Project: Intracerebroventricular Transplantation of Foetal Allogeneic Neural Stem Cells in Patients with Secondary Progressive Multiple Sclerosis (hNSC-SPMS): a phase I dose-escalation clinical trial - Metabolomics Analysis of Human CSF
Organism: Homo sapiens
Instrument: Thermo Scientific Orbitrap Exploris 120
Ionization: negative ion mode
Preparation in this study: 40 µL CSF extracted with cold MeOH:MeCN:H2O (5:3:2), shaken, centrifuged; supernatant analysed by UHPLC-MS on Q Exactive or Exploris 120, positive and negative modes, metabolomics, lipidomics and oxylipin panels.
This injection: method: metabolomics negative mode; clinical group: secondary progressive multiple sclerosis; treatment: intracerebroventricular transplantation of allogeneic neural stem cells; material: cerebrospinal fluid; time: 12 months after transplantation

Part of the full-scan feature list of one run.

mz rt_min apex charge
172.8302 0.65 1.6e5 -
169.8316 0.65 1.5e5 -
160.8421 0.65 1.5e5 -
182.9472 0.65 8.6e5 -
184.9443 0.65 6.5e5 -
264.7810 0.65 5.2e5 -
719.1491 0.65 1.0e5 -
784.5111 0.65 5.0e5 -
274.7921 0.66 1.4e6 -
286.7721 0.66 7.0e5 -
156.8778 0.66 6.6e5 -
80.9749 0.66 2.3e5 -
124.9914 0.66 6.7e5 -
108.9020 0.66 5.9e5 -
110.8991 0.66 3.5e5 -
205.0175 0.67 6.6e5 -
128.0354 0.67 5.4e5 -
217.0483 0.67 1.2e6 -
666.9487 0.67 9.8e5 -
177.0405 0.67 7.4e5 -
219.0455 0.67 5.0e5 -
83.0251 0.67 3.8e5 -
98.0246 0.67 3.7e5 -
74.9619 0.67 2.5e5 -
403.0834 0.68 1.4e6 -
112.9857 0.68 1.2e6 -
325.1252 0.68 1.1e6 -
309.0680 0.68 1.1e6 -
701.0231 0.68 1.1e6 -
485.0033 0.68 9.2e5 -
403.0002 0.68 9.1e5 -
391.0710 0.68 9.0e5 -
473.0741 0.68 8.1e5 -
320.9712 0.68 7.8e5 -
567.0063 0.68 7.2e5 -
797.0414 0.68 7.1e5 -
213.0493 0.68 6.2e5 -
523.0015 0.68 5.9e5 -
595.0585 0.68 5.9e5 -
267.0725 0.68 5.7e5 -
484.9772 0.68 5.0e5 -
343.0622 0.68 4.9e5 -
605.0044 0.68 4.8e5 -
649.0092 0.68 4.7e5 -
187.0379 0.68 4.0e5 -
118.0510 0.68 3.9e5 -
200.0540 0.68 3.9e5 -
170.0435 0.68 3.8e5 -
159.0299 0.68 3.0e5 -
470.9877 0.68 2.6e5 -
194.9887 0.68 2.5e5 -
222.0619 0.68 2.3e5 -
731.0134 0.68 1.8e5 -
738.9998 0.68 9.7e5 -
440.9980 0.68 9.2e5 -
211.0823 0.68 6.2e5 -
73.0295 0.68 5.3e5 -
724.9842 0.68 5.1e5 -
555.0773 0.68 5.0e5 -
102.0561 0.68 4.3e5 -
125.0244 0.68 4.3e5 -
235.0200 0.68 3.7e5 -
649.0301 0.68 3.4e5 -
903.0058 0.68 3.0e5 -
413.0530 0.68 3.0e5 -
731.0333 0.68 1.9e5 -
88.0404 0.69 1.4e6 -
197.0316 0.69 1.2e6 -
130.0622 0.69 9.9e5 -
642.9811 0.69 8.5e5 -
154.0622 0.69 8.0e5 -
121.0506 0.69 4.4e5 -
331.0501 0.69 3.6e5 -
249.0469 0.69 3.3e5 -
327.0042 0.69 2.5e5 -
201.0349 0.69 7.0e5 -
168.0779 0.69 6.8e5 -
245.0641 0.69 5.0e5 -
183.0275 0.69 3.0e5 -
337.0154 0.70 1.3e6 -
191.0197 0.70 1.0e6 -
184.0591 0.70 9.8e5 -
353.0726 0.70 8.6e5 -
241.0121 0.70 8.6e5 -
83.0139 0.70 8.1e5 -
165.0769 0.70 7.4e5 -
245.0779 0.70 5.1e5 -
398.9877 0.70 3.4e5 -
171.1027 0.70 3.0e5 -
197.0675 0.70 2.8e5 -
480.9909 0.70 2.8e5 -
250.0809 0.70 2.5e5 -
134.0472 0.70 2.1e5 -
672.9915 0.70 2.0e5 -
590.9893 0.70 1.9e5 -
121.0295 0.70 1.9e5 -
164.0717 0.70 7.2e5 -
370.9924 0.70 4.7e5 -
577.0098 0.70 3.6e5 -
628.9658 0.70 3.0e5 -
